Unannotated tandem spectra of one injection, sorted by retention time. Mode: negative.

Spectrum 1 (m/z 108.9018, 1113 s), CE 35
x=51.0048 y=68, x=60.5666 y=73, x=61.3819 y=74, x=65.8036 y=73, x=69.4212 y=100, x=75.2819 y=83, x=83.0588 y=88, x=83.1808 y=76, x=83.7847 y=72, x=86.0334 y=74

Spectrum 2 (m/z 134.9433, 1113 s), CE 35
x=56.0801 y=49, x=59.0134 y=100, x=99.9255 y=53

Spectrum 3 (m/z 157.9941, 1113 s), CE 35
x=59.0135 y=100, x=60.0168 y=26

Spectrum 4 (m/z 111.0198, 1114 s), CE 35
x=62.9915 y=31, x=72.9504 y=33, x=72.9759 y=31, x=84.1060 y=34, x=111.0194 y=100

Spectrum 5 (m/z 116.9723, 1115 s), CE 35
x=59.0133 y=100, x=73.0289 y=50, x=73.0331 y=40, x=79.9821 y=32

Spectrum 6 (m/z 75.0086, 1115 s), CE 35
x=50.1512 y=33, x=51.6972 y=30, x=54.8156 y=26, x=55.9400 y=27, x=63.5166 y=26, x=67.3041 y=26, x=69.9759 y=28, x=73.4606 y=29, x=75.0083 y=100

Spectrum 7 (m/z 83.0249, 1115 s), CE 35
x=51.1263 y=74, x=51.3501 y=77, x=51.3601 y=77, x=52.2862 y=82, x=55.1421 y=100, x=62.8703 y=75, x=63.4431 y=76

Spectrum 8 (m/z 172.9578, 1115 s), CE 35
x=50.4363 y=43, x=54.2029 y=42, x=76.3242 y=47, x=79.4560 y=47, x=79.7848 y=45, x=81.2548 y=42, x=99.2550 y=39, x=103.2391 y=58, x=106.3399 y=47, x=139.8657 y=42, x=149.9987 y=66, x=154.9468 y=100

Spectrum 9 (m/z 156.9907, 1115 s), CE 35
x=59.0135 y=100

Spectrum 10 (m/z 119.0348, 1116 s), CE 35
x=59.0135 y=100

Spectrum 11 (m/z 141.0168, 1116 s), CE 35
x=59.0135 y=100

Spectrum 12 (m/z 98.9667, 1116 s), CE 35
x=59.0135 y=26, x=59.1723 y=24, x=60.9926 y=100, x=67.9391 y=25, x=85.2584 y=23, x=91.2519 y=25

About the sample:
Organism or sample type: Vibrio cholerae
Instrument: Thermo Fusion Orbitrap
Material: bacterial cells
Strain: N16961 background
Method: hilic neg
This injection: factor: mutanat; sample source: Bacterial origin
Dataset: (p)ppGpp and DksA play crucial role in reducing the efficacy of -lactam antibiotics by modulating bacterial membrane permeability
